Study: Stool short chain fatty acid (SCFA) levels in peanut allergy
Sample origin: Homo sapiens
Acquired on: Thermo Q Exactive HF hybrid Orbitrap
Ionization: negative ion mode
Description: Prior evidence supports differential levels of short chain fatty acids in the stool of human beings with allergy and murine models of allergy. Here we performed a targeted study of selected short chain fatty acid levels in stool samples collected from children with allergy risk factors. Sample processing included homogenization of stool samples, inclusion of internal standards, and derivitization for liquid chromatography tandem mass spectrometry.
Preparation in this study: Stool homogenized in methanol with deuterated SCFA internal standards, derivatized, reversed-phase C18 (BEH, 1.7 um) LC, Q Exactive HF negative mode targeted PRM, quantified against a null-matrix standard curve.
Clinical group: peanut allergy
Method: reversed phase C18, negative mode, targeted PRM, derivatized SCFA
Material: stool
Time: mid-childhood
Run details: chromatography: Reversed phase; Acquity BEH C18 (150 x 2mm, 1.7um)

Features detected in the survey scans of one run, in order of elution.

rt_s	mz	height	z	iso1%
312	388.8735	9.9e3	-	-
312	343.8930	1.0e4	-	-
312	439.4239	6.8e3	-	-
312	342.8243	7.5e3	-	-
312	333.9146	9.3e3	-	-
312	377.8570	7.6e3	-	-
312	246.9228	6.5e3	-	-
313	183.9136	9.1e3	-	-
313	257.0485	7.7e3	-	-
313	161.0444	6.5e3	-	-
313	366.8742	6.2e3	-	-
313	222.8851	2.5e4	-	-
313	282.9492	9.3e3	-	-
313	152.9242	8.2e3	-	-
313	373.9046	7.1e3	-	-
313	313.8799	6.4e3	-	-
313	159.1014	8.9e3	-	-
313	165.9295	8.4e3	-	-
313	261.8505	8.0e3	-	-
313	199.0967	6.5e3	-	-
313	156.0654	8.9e3	-	-
313	168.9463	8.2e3	-	-
314	350.8579	7.0e3	-	-
314	319.8887	7.4e3	-	-
314	242.8868	7.2e3	-	-
314	308.9114	6.9e3	-	-
314	220.8704	6.2e3	-	-
314	271.1184	6.1e3	-	-
314	227.0529	1.1e4	-	-
314	164.0454	8.0e3	-	-
314	213.0760	7.0e3	-	-
314	284.9155	6.8e3	-	-
315	340.8766	6.6e3	-	-
315	200.9972	6.4e3	-	-
315	352.8726	9.0e3	-	-
315	172.8291	8.2e3	-	-
315	268.9202	8.1e3	-	-
315	226.8997	6.6e3	-	-
315	324.8583	6.3e3	-	-
315	387.8753	6.8e3	-	-
